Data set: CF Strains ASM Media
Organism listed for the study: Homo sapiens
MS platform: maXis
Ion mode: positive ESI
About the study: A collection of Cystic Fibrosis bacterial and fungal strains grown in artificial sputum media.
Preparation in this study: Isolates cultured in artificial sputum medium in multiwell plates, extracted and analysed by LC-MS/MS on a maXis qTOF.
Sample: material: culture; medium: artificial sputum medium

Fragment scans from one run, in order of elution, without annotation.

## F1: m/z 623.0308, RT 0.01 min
151.014 ... 7
247.932 ... 5
249.907 ... 7
289.939 ... 5
294.931 ... 5
329.952 ... 6
331.952 ... 6
333.947 ... 8
336.945 ... 7
351.956 ... 6
393.963 ... 14
395.959 ... 5
411.988 ... 5
413.978 ... 11
415.973 ... 11
455.991 ... 20
472.820 ... 7
475.998 ... 17
477.991 ... 17
478.997 ... 5
536.370 ... 5
540.005 ... 74
541.005 ... 12
542.005 ... 6
558.014 ... 17
559.023 ... 9
602.022 ... 5
623.030 ... 100

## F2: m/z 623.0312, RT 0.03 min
243.939 ... 14
252.949 ... 16
268.992 ... 14
285.989 ... 14
287.943 ... 13
289.941 ... 12
327.956 ... 14
331.951 ... 12
333.944 ... 14
351.955 ... 12
371.792 ... 14
371.976 ... 15
372.743 ... 16
393.969 ... 21
395.972 ... 20
415.971 ... 13
455.987 ... 48
475.992 ... 30
477.988 ... 77
478.972 ... 11
482.137 ... 14
494.009 ... 13
540.009 ... 100
540.099 ... 14
541.001 ... 22
558.012 ... 41
559.028 ... 12
623.028 ... 86

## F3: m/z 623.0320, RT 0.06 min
246.937 ... 15
248.972 ... 13
266.944 ... 13
269.991 ... 15
274.924 ... 9
289.935 ... 9
290.002 ... 14
291.946 ... 10
311.947 ... 14
333.009 ... 15
340.168 ... 13
349.959 ... 9
353.947 ... 12
393.967 ... 27
395.972 ... 10
455.991 ... 17
457.981 ... 12
475.997 ... 31
477.990 ... 25
478.987 ... 10
495.991 ... 14
528.454 ... 12
540.002 ... 100
540.077 ... 19
541.013 ... 21
558.022 ... 29
559.021 ... 14
623.029 ... 80

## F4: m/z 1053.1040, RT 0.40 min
132.107 ... 5
294.888 ... 4
922.009 ... 100
922.125 ... 6
923.011 ... 19
924.022 ... 11

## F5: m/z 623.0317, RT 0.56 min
247.934 ... 17
250.914 ... 24
290.928 ... 19
291.934 ... 12
292.925 ... 13
328.951 ... 16
331.960 ... 28
332.943 ... 16
351.956 ... 18
353.958 ... 10
393.971 ... 21
396.965 ... 16
415.964 ... 24
455.985 ... 18
457.985 ... 10
475.988 ... 19
476.992 ... 13
477.992 ... 19
478.983 ... 20
489.916 ... 13
540.004 ... 100
540.997 ... 20
558.014 ... 57
560.022 ... 19
621.398 ... 13
623.032 ... 95

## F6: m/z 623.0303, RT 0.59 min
226.039 ... 13
248.978 ... 18
281.032 ... 12
292.928 ... 12
309.951 ... 15
331.956 ... 18
334.199 ... 12
349.982 ... 12
351.962 ... 14
352.952 ... 18
353.962 ... 12
363.282 ... 12
373.959 ... 16
391.974 ... 12
393.973 ... 27
411.975 ... 12
415.970 ... 33
455.990 ... 33
456.984 ... 12
475.989 ... 18
477.986 ... 45
478.969 ... 20
500.074 ... 13
540.007 ... 91
541.001 ... 21
558.017 ... 58
559.018 ... 14
623.032 ... 100

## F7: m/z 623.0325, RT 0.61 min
204.968 ... 11
206.975 ... 16
245.948 ... 14
287.942 ... 9
333.953 ... 12
336.954 ... 9
351.958 ... 18
352.946 ... 11
353.957 ... 14
363.991 ... 12
393.973 ... 27
414.989 ... 11
415.970 ... 20
455.987 ... 12
457.976 ... 18
468.116 ... 13
470.571 ... 13
475.992 ... 47
477.990 ... 40
478.939 ... 12
484.414 ... 12
494.008 ... 8
540.009 ... 96
541.010 ... 19
558.018 ... 21
583.376 ... 14
623.034 ... 100

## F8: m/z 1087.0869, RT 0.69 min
166.087 ... 13
265.080 ... 6
921.689 ... 3
922.009 ... 100
923.008 ... 13
924.007 ... 4

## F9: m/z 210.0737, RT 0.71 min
91.055 ... 3
106.074 ... 5
107.051 ... 4
110.070 ... 4
117.061 ... 4
120.080 ... 4
134.083 ... 4
140.056 ... 3
142.056 ... 7
168.069 ... 100
169.071 ... 15
181.071 ... 6
182.084 ... 5
183.092 ... 12
184.095 ... 3
185.094 ... 4
192.099 ... 5
193.077 ... 4
196.063 ... 16
197.069 ... 7
197.096 ... 3
200.057 ... 4

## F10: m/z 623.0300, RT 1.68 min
208.974 ... 11
227.979 ... 10
228.021 ... 11
246.981 ... 14
289.999 ... 11
290.955 ... 13
293.984 ... 11
331.945 ... 12
349.960 ... 11
351.962 ... 22
352.948 ... 11
353.027 ... 12
354.934 ... 12
370.956 ... 13
393.969 ... 24
414.971 ... 14
415.966 ... 23
428.009 ... 13
455.983 ... 37
476.001 ... 26
477.983 ... 61
478.994 ... 13
494.001 ... 15
540.006 ... 83
541.012 ... 25
558.012 ... 38
602.051 ... 16
623.031 ... 100

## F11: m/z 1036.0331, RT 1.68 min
115.038 ... 35
294.076 ... 6
342.860 ... 11
413.272 ... 8
452.884 ... 8
526.513 ... 9
564.480 ... 12
600.760 ... 11
643.992 ... 11
644.037 ... 9
661.063 ... 7
688.596 ... 11
697.413 ... 10
701.630 ... 10
738.421 ... 6
756.709 ... 6
870.776 ... 6
943.990 ... 100
944.133 ... 6
944.708 ... 5
944.995 ... 22
945.991 ... 12
946.034 ... 8
947.104 ... 7

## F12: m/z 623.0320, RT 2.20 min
155.047 ... 9
168.005 ... 11
226.978 ... 9
232.928 ... 10
248.003 ... 8
249.044 ... 11
269.992 ... 9
289.947 ... 13
291.935 ... 14
329.979 ... 8
351.963 ... 10
362.827 ... 8
371.956 ... 10
393.970 ... 20
394.995 ... 10
395.963 ... 12
413.980 ... 9
414.983 ... 13
415.978 ... 21
416.038 ... 10
455.663 ... 10
477.991 ... 30
479.975 ... 9
538.001 ... 14
540.001 ... 84
541.004 ... 13
558.016 ... 21
623.033 ... 100

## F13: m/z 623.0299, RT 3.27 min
225.085 ... 13
231.974 ... 14
251.185 ... 13
256.142 ... 13
289.938 ... 13
310.996 ... 18
311.957 ... 12
331.960 ... 14
333.950 ... 19
350.957 ... 13
354.938 ... 12
382.162 ... 12
393.975 ... 34
413.987 ... 16
426.670 ... 13
426.736 ... 12
455.986 ... 42
457.972 ... 15
460.744 ... 12
475.994 ... 32
477.993 ... 16
534.222 ... 13
540.003 ... 100
541.009 ... 19
545.046 ... 12
558.021 ... 43
619.932 ... 12
623.029 ... 100

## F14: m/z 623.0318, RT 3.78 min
86.094 ... 26
129.098 ... 13
185.102 ... 12
186.965 ... 15
189.119 ... 15
200.101 ... 13
235.100 ... 14
257.088 ... 13
287.942 ... 13
326.206 ... 15
331.958 ... 17
349.964 ... 19
353.956 ... 18
390.221 ... 12
393.968 ... 14
401.026 ... 12
405.213 ... 43
412.210 ... 15
455.982 ... 42
475.996 ... 27
477.991 ... 52
518.299 ... 12
540.002 ... 81
540.096 ... 15
541.008 ... 26
558.021 ... 64
585.236 ... 13
623.034 ... 100

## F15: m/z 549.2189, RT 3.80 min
102.053 ... 14
120.079 ... 28
133.973 ... 13
139.037 ... 20
145.062 ... 13
170.059 ... 13
184.078 ... 13
186.130 ... 13
201.123 ... 13
202.107 ... 15
216.122 ... 13
223.048 ... 14
227.101 ... 14
229.796 ... 15
234.868 ... 13
247.102 ... 14
269.160 ... 16
285.129 ... 17
286.106 ... 100
286.163 ... 15
287.107 ... 41
305.047 ... 13
326.206 ... 17
354.058 ... 13
399.024 ... 14
416.186 ... 13
426.735 ... 17
444.161 ... 14

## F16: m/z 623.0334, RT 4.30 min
84.086 ... 10
122.042 ... 10
143.115 ... 10
173.135 ... 13
190.128 ... 10
216.111 ... 9
250.907 ... 10
272.943 ... 9
289.941 ... 9
292.089 ... 10
331.958 ... 11
347.180 ... 9
351.967 ... 10
371.976 ... 10
381.840 ... 11
393.077 ... 13
393.973 ... 13
413.975 ... 13
415.113 ... 11
415.979 ... 19
455.992 ... 13
475.993 ... 29
477.988 ... 16
540.001 ... 100
541.006 ... 13
558.016 ... 10
559.036 ... 16
623.032 ... 70

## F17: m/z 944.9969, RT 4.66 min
104.106 ... 74
116.073 ... 64
174.122 ... 72
196.861 ... 64
227.068 ... 64
227.098 ... 55
244.087 ... 59
265.996 ... 70
272.165 ... 70
273.114 ... 55
346.110 ... 65
356.224 ... 69
365.171 ... 70
398.939 ... 59
430.196 ... 80
439.344 ... 55
540.018 ... 55
557.607 ... 61
564.755 ... 67
602.320 ... 72
626.741 ... 58
676.098 ... 60
730.233 ... 67
757.973 ... 65
760.992 ... 67
854.958 ... 64
868.900 ... 58
944.996 ... 100

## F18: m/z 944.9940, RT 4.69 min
104.104 ... 23
116.072 ... 24
120.082 ... 28
169.055 ... 24
211.134 ... 23
227.104 ... 24
263.115 ... 24
271.123 ... 25
279.133 ... 60
281.140 ... 27
317.200 ... 23
328.183 ... 24
345.194 ... 22
383.232 ... 28
447.241 ... 23
469.209 ... 25
501.131 ... 25
588.245 ... 23
605.735 ... 26
616.887 ... 24
634.994 ... 22
636.372 ... 24
653.348 ... 37
712.163 ... 32
791.414 ... 32
889.595 ... 24
926.510 ... 23
945.000 ... 100

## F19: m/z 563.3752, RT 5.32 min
91.933 ... 7
179.038 ... 10
188.957 ... 11
198.992 ... 12
213.106 ... 10
240.270 ... 12
250.152 ... 11
253.809 ... 8
257.069 ... 6
267.119 ... 13
278.133 ... 13
288.992 ... 6
316.100 ... 9
331.179 ... 6
354.231 ... 11
368.140 ... 8
369.190 ... 7
386.214 ... 10
396.953 ... 14
398.070 ... 9
433.931 ... 7
451.024 ... 13
465.102 ... 12
472.081 ... 9
489.102 ... 7
520.886 ... 7
561.297 ... 10
563.376 ... 100

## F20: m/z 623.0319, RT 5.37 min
184.897 ... 20
220.110 ... 21
224.928 ... 20
229.913 ... 19
269.992 ... 25
329.956 ... 41
334.955 ... 21
351.957 ... 38
352.948 ... 32
369.185 ... 19
387.212 ... 20
393.973 ... 40
401.070 ... 21
409.023 ... 20
415.974 ... 49
416.012 ... 22
433.972 ... 23
455.985 ... 28
462.986 ... 21
475.993 ... 31
477.895 ... 21
477.993 ... 94
478.973 ... 33
538.951 ... 21
540.007 ... 100
558.011 ... 63
620.426 ... 22
623.034 ... 84

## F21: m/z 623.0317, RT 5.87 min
105.982 ... 27
140.931 ... 13
164.935 ... 12
165.939 ... 13
186.968 ... 12
283.353 ... 13
319.228 ... 13
331.136 ... 12
333.945 ... 12
349.967 ... 13
352.030 ... 14
379.187 ... 13
393.329 ... 15
393.970 ... 22
413.975 ... 33
415.963 ... 13
427.722 ... 15
431.174 ... 13
455.993 ... 30
457.981 ... 14
477.982 ... 46
478.982 ... 13
496.007 ... 12
526.522 ... 14
540.005 ... 64
558.016 ... 30
620.971 ... 13
623.034 ... 100

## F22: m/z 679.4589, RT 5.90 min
135.026 ... 9
202.120 ... 10
207.033 ... 10
214.926 ... 9
235.133 ... 8
239.011 ... 10
252.952 ... 10
256.868 ... 9
273.212 ... 10
277.054 ... 8
292.055 ... 8
301.133 ... 8
318.160 ... 11
339.160 ... 10
341.070 ... 9
361.250 ... 8
361.987 ... 9
409.140 ... 8
437.193 ... 29
443.064 ... 12
455.022 ... 9
490.862 ... 9
530.141 ... 12
577.228 ... 9
620.214 ... 9
642.031 ... 9
677.426 ... 8
679.454 ... 100

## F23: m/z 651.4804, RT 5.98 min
115.044 ... 8
117.089 ... 9
142.944 ... 7
163.145 ... 8
264.319 ... 8
314.885 ... 8
319.225 ... 9
335.219 ... 24
337.234 ... 100
338.238 ... 20
339.217 ... 7
343.133 ... 8
355.204 ... 10
359.216 ... 9
359.262 ... 6
367.214 ... 8
393.152 ... 7
449.106 ... 8
453.734 ... 8
472.976 ... 9
487.060 ... 7
529.002 ... 8
539.095 ... 7
548.035 ... 7
562.174 ... 9
571.122 ... 8
617.465 ... 8
622.022 ... 7

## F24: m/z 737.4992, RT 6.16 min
87.046 ... 14
117.095 ... 11
129.051 ... 11
157.103 ... 11
164.927 ... 16
174.041 ... 13
184.082 ... 15
289.107 ... 12
311.252 ... 12
323.297 ... 16
324.152 ... 13
325.230 ... 15
345.146 ... 11
367.808 ... 13
388.135 ... 14
395.892 ... 13
413.219 ... 13
415.206 ... 14
428.911 ... 13
437.191 ... 56
437.252 ... 12
453.155 ... 12
492.255 ... 12
640.889 ... 12
691.055 ... 15
695.231 ... 12
718.522 ... 12
737.504 ... 100

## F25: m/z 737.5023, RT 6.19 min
87.048 ... 18
115.073 ... 13
118.095 ... 12
123.083 ... 11
166.973 ... 13
176.203 ... 11
184.074 ... 35
191.147 ... 13
231.078 ... 13
263.202 ... 12
326.166 ... 11
347.165 ... 11
358.200 ... 13
435.191 ... 17
437.194 ... 94
437.263 ... 14
438.199 ... 32
484.755 ... 11
523.062 ... 10
536.278 ... 12
577.080 ... 10
609.052 ... 10
642.041 ... 17
644.009 ... 11
645.010 ... 11
658.301 ... 12
708.423 ... 14
737.502 ... 100

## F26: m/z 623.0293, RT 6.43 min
100.950 ... 12
140.962 ... 9
248.978 ... 10
290.989 ... 10
311.940 ... 10
331.959 ... 9
333.981 ... 10
351.959 ... 15
353.965 ... 8
357.779 ... 11
371.159 ... 8
378.963 ... 9
380.916 ... 10
393.972 ... 21
394.277 ... 10
455.989 ... 15
475.990 ... 17
477.048 ... 10
477.989 ... 28
478.974 ... 14
495.984 ... 9
527.243 ... 9
540.006 ... 50
540.106 ... 9
558.010 ... 28
559.023 ... 8
621.388 ... 9
623.030 ... 100

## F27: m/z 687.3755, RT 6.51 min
123.116 ... 9
129.100 ... 8
141.176 ... 8
199.110 ... 8
205.175 ... 7
218.829 ... 7
242.286 ... 9
283.282 ... 8
318.137 ... 7
323.161 ... 9
335.151 ... 25
352.855 ... 9
353.164 ... 21
354.159 ... 8
355.159 ... 8
368.399 ... 9
405.253 ... 8
408.181 ... 9
409.189 ... 100
410.188 ... 30
411.196 ... 20
412.205 ... 9
412.787 ... 8
413.263 ... 9
471.226 ... 8
584.702 ... 7
596.324 ... 10
667.385 ... 7

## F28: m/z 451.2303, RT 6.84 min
130.076 ... 10
145.045 ... 5
146.055 ... 8
155.007 ... 9
213.951 ... 7
234.926 ... 6
236.140 ... 8
257.241 ... 7
282.283 ... 9
285.209 ... 5
300.172 ... 11
312.319 ... 6
313.270 ... 14
316.878 ... 8
318.174 ... 6
327.302 ... 9
333.212 ... 7
336.052 ... 7
337.197 ... 6
339.087 ... 8
350.711 ... 10
386.847 ... 8
390.665 ... 6
394.110 ... 5
417.302 ... 8
443.725 ... 4
449.364 ... 11
451.230 ... 100

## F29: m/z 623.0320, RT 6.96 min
95.082 ... 21
139.089 ... 15
190.850 ... 18
228.971 ... 14
233.189 ... 15
246.918 ... 17
269.943 ... 15
275.927 ... 15
281.108 ... 15
319.226 ... 30
331.959 ... 28
342.327 ... 17
342.985 ... 15
393.970 ... 24
413.264 ... 16
413.978 ... 35
415.965 ... 26
421.312 ... 14
474.438 ... 17
476.007 ... 37
477.985 ... 25
499.062 ... 17
540.005 ... 62
541.005 ... 15
558.015 ... 38
559.017 ... 30
583.905 ... 17
623.032 ... 100

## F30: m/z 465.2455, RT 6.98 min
123.118 ... 12
131.005 ... 14
136.074 ... 16
137.078 ... 13
188.957 ... 17
198.964 ... 15
216.123 ... 12
224.943 ... 12
228.971 ... 14
255.996 ... 13
280.239 ... 15
287.167 ... 12
287.234 ... 17
292.922 ... 12
300.144 ... 12
317.154 ... 12
317.211 ... 11
323.151 ... 13
326.303 ... 12
349.124 ... 17
352.273 ... 11
357.020 ... 18
359.111 ... 12
383.290 ... 11
410.235 ... 15
461.286 ... 16
461.320 ... 11
465.246 ... 100

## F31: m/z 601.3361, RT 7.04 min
83.083 ... 10
85.086 ... 9
127.031 ... 10
129.103 ... 13
141.162 ... 11
151.146 ... 9
155.012 ... 34
173.023 ... 10
215.201 ... 10
227.212 ... 11
231.057 ... 12
236.210 ... 10
259.148 ... 12
267.268 ... 13
285.286 ... 9
293.218 ... 10
305.225 ... 9
320.227 ... 9
335.076 ... 22
341.305 ... 100
342.309 ... 38
343.304 ... 16
369.167 ... 9
399.158 ... 13
433.083 ... 9
454.234 ... 11
485.265 ... 9
544.322 ... 9

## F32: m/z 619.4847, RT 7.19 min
167.012 ... 19
185.005 ... 17
186.908 ... 27
192.132 ... 17
198.101 ... 14
206.973 ... 15
226.933 ... 19
267.941 ... 15
283.021 ... 15
307.699 ... 18
314.282 ... 16
319.306 ... 25
321.238 ... 40
322.238 ... 33
341.307 ... 17
349.960 ... 27
352.083 ... 17
365.129 ... 15
395.979 ... 15
414.975 ... 15
416.044 ... 15
416.961 ... 17
477.988 ... 36
535.868 ... 21
540.003 ... 100
540.080 ... 15
558.002 ... 42
565.440 ... 16

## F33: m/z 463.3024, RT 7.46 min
127.038 ... 10
138.902 ... 7
143.065 ... 7
155.067 ... 11
172.090 ... 7
174.863 ... 10
184.235 ... 8
199.096 ... 13
224.091 ... 8
244.115 ... 12
251.125 ... 8
267.116 ... 10
284.894 ... 8
313.145 ... 6
315.157 ... 7
323.143 ... 8
337.155 ... 11
351.136 ... 8
361.976 ... 12
371.205 ... 8
406.257 ... 11
410.174 ... 8
420.191 ... 10
429.186 ... 7
429.298 ... 7
453.887 ... 7
460.415 ... 8
463.306 ... 100

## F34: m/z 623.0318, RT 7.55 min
319.222 ... 14
320.229 ... 5
323.256 ... 100
324.258 ... 17
539.999 ... 3
623.029 ... 6

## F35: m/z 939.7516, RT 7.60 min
292.983 ... 5
311.922 ... 6
322.204 ... 5
339.216 ... 6
341.206 ... 20
343.129 ... 4
343.213 ... 7
345.072 ... 4
345.238 ... 20
345.303 ... 5
357.231 ... 8
357.279 ... 4
375.243 ... 5
389.263 ... 5
390.991 ... 5
537.485 ... 6
549.273 ... 4
614.016 ... 4
636.854 ... 4
639.369 ... 5
639.485 ... 100
639.843 ... 6
640.488 ... 45
640.981 ... 5
641.497 ... 20
641.653 ... 4
642.495 ... 6
643.417 ... 5

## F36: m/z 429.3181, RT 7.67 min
86.096 ... 11
93.069 ... 9
120.079 ... 12
144.082 ... 9
167.084 ... 12
168.082 ... 8
191.105 ... 13
219.211 ... 10
223.107 ... 7
274.104 ... 8
277.196 ... 9
311.297 ... 12
324.345 ... 8
327.082 ... 10
328.078 ... 8
335.189 ... 7
345.231 ... 8
353.180 ... 14
354.302 ... 9
355.148 ... 7
355.190 ... 8
357.228 ... 12
375.234 ... 8
382.986 ... 8
386.312 ... 9
414.307 ... 7
427.315 ... 9
429.319 ... 100

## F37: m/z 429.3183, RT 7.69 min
119.048 ... 6
120.078 ... 7
123.114 ... 6
136.063 ... 6
144.082 ... 7
149.020 ... 8
149.115 ... 5
156.083 ... 10
159.118 ... 7
180.066 ... 8
185.137 ... 7
244.165 ... 5
247.121 ... 9
256.006 ... 5
258.154 ... 6
295.257 ... 7
309.280 ... 7
310.222 ... 6
324.191 ... 5
337.179 ... 6
338.992 ... 6
339.235 ... 5
346.240 ... 8
350.205 ... 5
370.394 ... 7
371.182 ... 9
387.058 ... 6
429.319 ... 100

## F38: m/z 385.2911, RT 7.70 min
83.086 ... 12
85.097 ... 8
109.097 ... 9
134.094 ... 11
146.048 ... 9
149.120 ... 11
163.145 ... 10
168.144 ... 15
171.132 ... 10
176.853 ... 12
225.185 ... 11
229.076 ... 8
233.029 ... 10
249.150 ... 8
252.235 ... 11
252.269 ... 7
258.995 ... 9
264.277 ... 9
305.041 ... 9
306.194 ... 12
323.258 ... 8
324.324 ... 20
326.335 ... 8
327.079 ... 13
344.216 ... 7
347.239 ... 8
370.130 ... 7
385.292 ... 100

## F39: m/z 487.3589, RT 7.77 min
84.963 ... 10
109.101 ... 9
123.114 ... 7
135.102 ... 9
166.981 ... 8
177.138 ... 9
183.952 ... 8
184.073 ... 7
204.058 ... 9
206.967 ... 8
209.094 ... 7
263.122 ... 8
267.187 ... 9
292.198 ... 9
326.299 ... 8
343.223 ... 19
344.217 ... 10
356.261 ... 7
378.151 ... 8
384.969 ... 9
404.253 ... 8
421.181 ... 8
423.207 ... 10
434.279 ... 7
443.227 ... 8
447.334 ... 9
455.048 ... 8
487.359 ... 100

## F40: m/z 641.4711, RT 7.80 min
123.043 ... 8
133.083 ... 7
163.145 ... 7
184.077 ... 8
205.121 ... 7
205.201 ... 7
211.100 ... 7
221.134 ... 8
223.090 ... 6
255.233 ... 9
281.125 ... 7
282.153 ... 8
283.129 ... 8
288.117 ... 8
321.241 ... 22
321.281 ... 9
325.273 ... 9
339.178 ... 8
341.015 ... 7
341.265 ... 9
343.223 ... 100
344.223 ... 34
345.241 ... 21
346.247 ... 13
347.206 ... 7
363.021 ... 6
469.093 ... 7
639.460 ... 9

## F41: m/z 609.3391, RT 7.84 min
80.948 ... 7
104.126 ... 5
149.132 ... 6
172.132 ... 7
179.030 ... 7
184.074 ... 14
191.081 ... 7
220.139 ... 7
301.140 ... 7
302.193 ... 8
309.214 ... 7
311.262 ... 7
321.240 ... 12
322.245 ... 11
341.297 ... 7
343.210 ... 6
356.212 ... 6
363.217 ... 5
367.134 ... 7
375.234 ... 6
417.436 ... 8
420.243 ... 6
467.373 ... 6
469.392 ... 6
570.428 ... 6
578.786 ... 5
607.321 ... 6
609.340 ... 100

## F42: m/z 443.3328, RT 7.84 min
93.067 ... 9
135.118 ... 8
136.109 ... 8
148.126 ... 8
164.929 ... 9
177.096 ... 10
181.122 ... 8
182.126 ... 11
189.055 ... 10
197.132 ... 9
209.114 ... 10
252.159 ... 8
283.266 ... 9
283.302 ... 10
285.262 ... 8
297.193 ... 9
300.285 ... 8
321.243 ... 7
340.320 ... 22
341.324 ... 21
343.221 ... 10
386.288 ... 8
389.663 ... 8
399.209 ... 8
417.274 ... 10
440.393 ... 8
441.412 ... 11
443.332 ... 100

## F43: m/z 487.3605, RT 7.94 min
124.124 ... 8
165.057 ... 11
166.042 ... 12
181.052 ... 11
184.072 ... 10
194.104 ... 10
196.864 ... 8
210.981 ... 11
225.009 ... 14
227.092 ... 12
233.150 ... 12
245.079 ... 6
266.122 ... 9
283.018 ... 10
283.179 ... 10
323.136 ... 10
324.775 ... 4
343.223 ... 10
371.037 ... 8
376.255 ... 9
381.071 ... 7
391.935 ... 13
427.294 ... 5
470.342 ... 11
483.251 ... 5
485.123 ... 7
485.324 ... 6
487.362 ... 100

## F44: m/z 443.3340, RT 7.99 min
93.065 ... 11
123.123 ... 9
133.072 ... 9
168.087 ... 11
171.074 ... 9
180.138 ... 11
181.100 ... 11
186.120 ... 8
208.095 ... 11
227.035 ... 12
235.203 ... 6
240.926 ... 9
261.137 ... 11
264.273 ... 10
276.270 ... 6
283.262 ... 16
289.022 ... 7
300.885 ... 6
321.288 ... 7
339.266 ... 9
340.329 ... 9
341.325 ... 8
363.267 ... 9
365.202 ... 7
378.317 ... 9
424.345 ... 10
440.417 ... 7
443.334 ... 100

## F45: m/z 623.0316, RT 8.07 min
89.067 ... 29
208.971 ... 29
252.268 ... 46
274.331 ... 26
291.003 ... 27
311.245 ... 27
311.304 ... 26
312.006 ... 28
317.196 ... 45
329.203 ... 34
349.960 ... 29
351.959 ... 44
353.005 ... 31
353.949 ... 27
369.220 ... 29
393.969 ... 49
399.094 ... 29
415.970 ... 32
455.983 ... 33
475.997 ... 70
487.328 ... 29
494.010 ... 34
540.008 ... 100
540.064 ... 44
558.010 ... 32
620.441 ... 52
621.412 ... 47
623.033 ... 94

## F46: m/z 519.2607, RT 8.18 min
107.082 ... 13
124.106 ... 10
136.057 ... 14
139.136 ... 10
145.067 ... 9
149.064 ... 9
169.078 ... 11
205.124 ... 10
251.049 ... 12
252.045 ... 10
253.005 ... 12
253.268 ... 9
260.128 ... 9
264.080 ... 9
264.268 ... 11
285.273 ... 10
307.106 ... 12
363.170 ... 12
364.173 ... 13
369.239 ... 12
383.317 ... 12
419.233 ... 12
438.352 ... 10
441.809 ... 10
474.282 ... 14
476.180 ... 10
497.823 ... 9
519.260 ... 100

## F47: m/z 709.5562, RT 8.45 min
78.872 ... 9
120.966 ... 8
138.066 ... 8
154.063 ... 11
185.072 ... 7
219.196 ... 9
220.148 ... 8
241.908 ... 9
275.996 ... 8
278.777 ... 10
305.239 ... 8
319.224 ... 8
353.265 ... 92
353.322 ... 9
354.270 ... 20
355.275 ... 7
357.001 ... 9
378.299 ... 10
379.282 ... 100
380.284 ... 26
382.177 ... 9
427.208 ... 8
433.145 ... 9
465.337 ... 8
525.264 ... 7
547.457 ... 8
707.359 ... 10
707.494 ... 8

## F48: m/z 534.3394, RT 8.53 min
165.093 ... 9
171.022 ... 9
172.957 ... 8
176.118 ... 11
183.128 ... 9
217.202 ... 10
222.111 ... 16
247.806 ... 8
277.199 ... 8
278.163 ... 9
279.192 ... 8
286.728 ... 8
298.325 ... 8
307.106 ... 9
332.301 ... 10
335.221 ... 8
397.166 ... 8
398.094 ... 10
404.213 ... 10
405.149 ... 8
422.216 ... 29
423.214 ... 21
474.338 ... 8
478.277 ... 9
502.268 ... 8
506.742 ... 8
531.397 ... 8
534.339 ... 100

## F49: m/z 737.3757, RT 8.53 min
86.096 ... 5
98.984 ... 5
104.107 ... 4
109.946 ... 5
113.130 ... 5
131.030 ... 5
144.094 ... 6
149.131 ... 6
177.112 ... 4
179.099 ... 6
184.073 ... 99
184.121 ... 5
185.034 ... 4
185.078 ... 11
186.078 ... 9
264.138 ... 5
264.270 ... 5
316.046 ... 5
321.181 ... 5
379.280 ... 100
380.284 ... 29
405.361 ... 6
406.286 ... 6
679.418 ... 33
680.424 ... 9
681.426 ... 8
715.535 ... 5
735.482 ... 6

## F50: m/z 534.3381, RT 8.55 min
76.880 ... 12
121.104 ... 13
124.082 ... 11
124.108 ... 12
147.058 ... 12
184.090 ... 11
203.138 ... 9
252.152 ... 9
264.271 ... 9
266.138 ... 13
279.202 ... 11
282.281 ... 10
313.117 ... 12
335.221 ... 10
357.166 ... 9
372.366 ... 9
400.167 ... 11
414.210 ... 11
415.124 ... 11
416.215 ... 11
422.214 ... 22
422.320 ... 9
423.218 ... 15
474.304 ... 10
477.331 ... 9
478.281 ... 9
525.291 ... 12
534.339 ... 100

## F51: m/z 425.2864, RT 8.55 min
120.080 ... 5
121.108 ... 4
134.106 ... 5
148.073 ... 4
148.967 ... 3
169.091 ... 6
171.077 ... 4
174.056 ... 6
181.935 ... 3
184.060 ... 5
203.104 ... 3
203.138 ... 3
217.170 ... 4
225.161 ... 5
229.184 ... 4
245.016 ... 2
249.040 ... 2
255.151 ... 5
290.206 ... 4
299.260 ... 5
315.114 ... 4
367.149 ... 3
368.350 ... 4
378.378 ... 4
405.317 ... 3
423.295 ... 4
425.287 ... 100
